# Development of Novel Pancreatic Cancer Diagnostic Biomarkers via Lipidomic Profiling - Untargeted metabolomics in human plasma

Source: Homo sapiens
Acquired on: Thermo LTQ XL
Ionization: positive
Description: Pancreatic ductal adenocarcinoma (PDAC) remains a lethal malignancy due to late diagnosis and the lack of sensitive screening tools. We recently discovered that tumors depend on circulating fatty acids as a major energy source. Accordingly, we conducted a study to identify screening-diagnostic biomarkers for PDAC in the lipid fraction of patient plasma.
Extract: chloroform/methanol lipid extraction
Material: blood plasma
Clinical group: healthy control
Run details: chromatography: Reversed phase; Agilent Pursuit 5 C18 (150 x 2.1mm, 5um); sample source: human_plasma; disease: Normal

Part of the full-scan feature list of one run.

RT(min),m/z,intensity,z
6.31,703.571,3.3e6,1
6.31,664.454,4.9e5,-
6.39,806.565,6.2e5,1
6.40,259.281,3.6e5,-
6.42,379.352,2.4e6,1
6.42,209.050,1.3e5,-
6.43,732.551,1.5e5,-
6.48,782.567,9.8e5,1
6.53,143.045,9.9e4,-
6.59,758.566,1.5e6,1
6.75,157.082,1.4e5,-
6.76,195.035,1.5e5,-
6.76,209.050,1.8e5,-
6.79,185.092,2.7e5,-
6.79,808.581,2.0e5,-
6.82,143.045,2.0e5,-
6.83,83.046,2.4e5,-
6.88,281.171,3.6e5,-
6.89,452.480,4.6e5,-
6.91,784.581,1.4e6,1
6.92,810.596,5.2e5,-
6.92,792.586,3.7e5,-
6.94,369.349,3.0e6,1
6.96,742.570,1.0e6,1
6.97,772.581,5.3e5,-
6.98,768.587,1.9e6,1
6.99,61.064,3.5e6,-
7.00,279.157,1.1e6,-
7.00,301.139,6.1e5,-
7.00,794.601,4.8e5,-
7.00,281.170,4.0e5,-
7.01,149.022,2.9e5,-
7.02,260.192,2.4e5,-
7.05,272.293,3.6e5,-
7.05,731.602,3.3e5,-
7.07,834.597,1.4e5,-
7.07,734.567,1.2e5,-
7.11,149.022,8.6e4,-
7.16,760.582,1.2e6,1
7.25,810.596,5.3e5,1
7.29,115.014,1.4e5,-
7.30,185.092,4.3e5,-
7.30,143.045,2.8e5,-
7.30,301.139,2.6e5,-
7.30,281.171,2.4e5,-
7.30,157.082,1.6e5,-
7.40,786.597,9.6e5,1
7.55,185.092,4.0e5,-
7.56,421.399,2.4e5,-
7.56,280.161,2.1e5,-
7.57,157.083,3.4e5,-
7.57,143.045,3.0e5,-
7.61,391.282,2.3e5,-
7.68,812.613,3.5e5,1
7.69,104.114,2.1e5,-
7.69,199.168,1.8e5,-
7.77,480.512,2.0e6,1
7.77,135.101,4.2e5,-
7.78,259.189,2.1e6,1
7.78,636.554,4.7e5,-
7.79,272.293,2.9e5,-
7.80,205.085,3.9e5,-
7.81,280.161,3.3e5,-
7.82,391.282,3.5e5,-
7.83,258.278,1.8e6,-
7.83,279.158,1.8e6,-
7.83,149.022,4.8e5,-
7.93,195.035,2.1e5,-
7.99,759.635,3.3e5,-
8.04,83.046,3.0e5,-
8.10,788.613,3.0e5,-
8.10,270.314,3.4e6,1
8.32,508.543,3.1e5,-
8.37,286.309,2.1e7,1
8.55,482.951,3.8e5,-
8.66,647.456,1.0e6,1
8.67,258.278,2.6e6,-
8.69,205.085,3.6e5,-
8.76,508.543,3.5e6,1
8.82,149.022,4.8e5,-
8.83,259.281,4.2e5,-
8.92,301.140,2.3e6,1
8.98,83.046,4.8e5,-
9.00,463.446,7.8e6,-
9.02,464.449,2.2e6,-
9.14,813.682,4.4e5,-
9.14,787.666,3.1e5,-
9.28,205.085,3.2e5,-
9.57,369.350,5.5e5,-
9.59,205.085,3.5e5,-
9.81,391.282,3.6e5,-
9.87,258.278,3.3e6,1
9.88,309.202,3.1e5,-
9.93,205.085,3.4e5,-
9.97,391.282,3.3e5,-
10.08,287.312,1.3e6,-
10.11,536.574,1.8e6,1
10.12,286.309,7.4e6,-
10.12,157.083,7.2e5,-
10.18,309.202,3.1e5,-
10.36,413.265,3.1e5,-
10.43,309.202,2.7e5,-
10.45,157.078,5.0e5,-
10.53,157.067,3.2e5,-
10.59,122.125,2.9e5,-
10.59,135.101,2.6e5,-
10.64,157.080,5.4e5,-
10.64,157.061,3.0e5,-
10.71,100.998,2.7e5,-
10.77,413.264,3.0e5,-
10.92,135.101,2.6e5,-
10.94,309.202,3.1e5,-
10.96,157.081,5.9e5,-
11.03,157.083,6.6e5,-
11.03,122.125,3.2e5,-
11.03,280.161,2.7e5,-
11.55,122.125,3.1e5,-
12.03,309.202,3.1e5,-
12.05,157.082,6.8e5,-
12.11,122.125,3.0e5,-
12.14,522.559,4.4e5,-
12.32,157.079,6.6e5,-
12.51,158.963,2.7e5,-
12.52,157.079,6.6e5,-
12.63,122.125,3.1e5,-
12.63,280.161,2.7e5,-
12.69,157.081,6.7e5,-
12.77,367.334,5.5e5,-
12.87,122.125,2.8e5,-
12.93,157.080,7.1e5,-
13.19,280.161,2.6e5,-
13.35,157.080,7.2e5,-
13.35,100.998,3.0e5,-
13.36,533.524,1.2e6,1
13.48,135.101,4.0e5,-
13.55,122.125,3.9e5,-
13.62,279.158,2.1e6,-
13.62,157.082,9.5e5,-
13.62,391.282,4.6e5,-
13.75,100.998,3.4e5,-
13.91,122.125,4.0e5,-
13.98,157.061,4.3e5,-
13.98,100.998,3.2e5,-
14.02,438.501,9.0e5,-
14.09,205.085,4.1e5,-
14.47,100.998,3.2e5,-
14.53,135.101,3.3e5,-
14.72,122.125,4.0e5,-
14.72,135.101,3.4e5,-
14.76,157.061,3.5e5,-
14.77,365.301,3.3e5,-
14.86,122.125,3.4e5,-
15.09,90.976,3.5e5,-
15.09,122.125,3.4e5,-
15.31,149.022,5.9e5,-
15.31,157.061,4.1e5,-
15.52,157.067,4.5e5,-
15.57,157.061,3.6e5,-
15.67,157.061,3.7e5,-
15.80,157.061,4.2e5,-
15.81,157.081,8.3e5,-
15.89,90.976,4.5e5,-
16.10,157.061,4.1e5,-
16.10,205.085,3.9e5,-
16.18,157.067,4.0e5,-
16.32,302.143,7.7e5,-
16.32,115.014,5.9e5,-
16.32,413.264,5.1e5,-
16.37,209.051,8.4e5,-
16.38,205.085,4.3e5,-
16.38,122.125,3.9e5,-
16.71,301.140,4.6e6,-
16.71,185.092,1.5e6,-
16.71,157.081,8.7e5,-
16.71,309.202,4.8e5,-
16.71,90.976,4.8e5,-
16.71,157.061,4.4e5,-
16.71,100.998,4.3e5,-
16.72,205.085,3.4e5,-
17.07,157.061,4.1e5,-
17.08,143.045,1.0e6,-
17.08,466.532,2.4e6,1
17.09,157.080,8.9e5,-
17.18,157.061,3.6e5,-
17.29,195.035,4.6e5,-
17.44,135.101,4.1e5,-
17.53,158.963,3.2e6,-
17.53,362.925,5.8e5,-
17.54,294.937,8.2e5,-
17.55,226.950,3.9e6,-
17.56,83.046,3.5e6,-
17.56,90.976,2.8e6,-
17.56,157.082,1.1e6,-
17.62,220.933,7.7e5,-
17.63,152.946,9.3e5,-
17.68,104.114,6.7e5,-
17.72,129.039,4.0e6,-
17.73,189.096,1.8e7,1
17.73,205.074,1.7e7,1
17.73,145.016,1.5e7,-
